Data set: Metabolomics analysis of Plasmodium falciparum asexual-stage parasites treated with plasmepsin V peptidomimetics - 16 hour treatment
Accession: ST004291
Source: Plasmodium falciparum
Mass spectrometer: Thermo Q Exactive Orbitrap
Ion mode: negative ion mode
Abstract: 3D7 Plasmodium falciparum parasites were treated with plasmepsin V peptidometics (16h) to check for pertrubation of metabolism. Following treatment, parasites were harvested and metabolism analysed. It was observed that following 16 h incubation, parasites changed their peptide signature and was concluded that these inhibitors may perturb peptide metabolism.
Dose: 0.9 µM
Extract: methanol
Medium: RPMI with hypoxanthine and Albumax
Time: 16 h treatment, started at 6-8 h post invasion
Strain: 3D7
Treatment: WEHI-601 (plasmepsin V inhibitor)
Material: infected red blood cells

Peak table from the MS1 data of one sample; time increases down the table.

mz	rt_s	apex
232.896	1388	8.7e4
94.993	1389	6.3e4
226.896	1393	1.8e5
94.993	1399	6.6e4
282.870	1400	5.9e4
292.869	1404	8.8e4
249.884	1408	1.0e5
94.993	1410	6.9e4
266.873	1416	6.5e4
94.993	1431	6.8e4
96.960	1431	5.3e4
195.087	1440	1.8e5
174.101	1440	5.4e4
347.217	1441	1.4e5
441.121	1441	8.8e4
309.030	1441	8.4e4
407.145	1441	6.6e4
213.085	1441	5.7e4
271.082	1442	9.3e4
295.034	1443	1.3e5
347.020	1443	5.4e4
131.083	1444	2.9e5
385.163	1444	1.7e5
514.327	1444	1.0e5
364.987	1444	5.5e4
369.200	1444	5.4e4
303.030	1447	1.5e5
94.993	1478	7.5e4
292.869	1479	6.4e4
168.961	1503	1.0e5
338.839	1575	5.8e4
238.908	1583	3.0e5
222.930	1583	1.0e5
266.872	1586	1.2e5
208.929	1589	6.2e4
229.888	1600	2.8e5
258.882	1602	5.4e4
290.867	1605	1.3e5
291.869	1608	6.1e4
299.858	1609	1.4e5
249.884	1610	2.0e5
349.831	1614	5.6e4
134.961	1615	1.1e5
241.895	1618	6.2e4
382.817	1623	8.0e4
199.910	1623	6.6e4
332.843	1624	8.7e4
208.916	1624	6.6e4
188.955	1625	5.5e4
282.870	1627	1.5e5
232.896	1628	2.8e5
252.892	1628	2.1e5
302.866	1628	1.3e5
296.884	1628	1.0e5
352.840	1628	7.0e4
244.904	1628	6.1e4
322.862	1629	1.6e5
335.852	1629	1.0e5
202.919	1631	1.3e5
355.849	1631	8.8e4
285.879	1632	2.0e5
305.875	1632	1.5e5
362.855	1632	7.6e4
428.827	1632	7.3e4
235.905	1633	3.1e5
338.861	1633	1.4e5
388.834	1633	1.3e5
358.857	1633	9.1e4
391.843	1633	8.4e4
262.907	1634	3.0e5
255.901	1634	3.0e5
494.799	1634	7.7e4
411.839	1635	9.7e4
464.821	1635	5.7e4
308.883	1636	2.4e5
341.869	1636	2.1e5
306.898	1636	1.5e5
497.807	1636	6.3e4
453.829	1636	5.7e4
368.871	1636	5.4e4
517.803	1636	5.3e4
434.844	1637	1.7e5
361.865	1637	1.6e5
258.909	1637	1.4e5
414.847	1637	1.3e5
447.834	1638	1.1e5
333.885	1638	5.9e4
553.798	1639	5.4e4
238.913	1640	1.9e5
344.878	1641	3.4e5
364.874	1641	2.7e5
397.860	1641	2.5e5
450.842	1641	1.8e5
467.830	1641	9.5e4
523.820	1641	6.9e4
470.838	1641	6.4e4
520.811	1641	6.0e4
311.892	1642	2.9e5
500.815	1642	2.1e5
417.856	1642	1.9e5
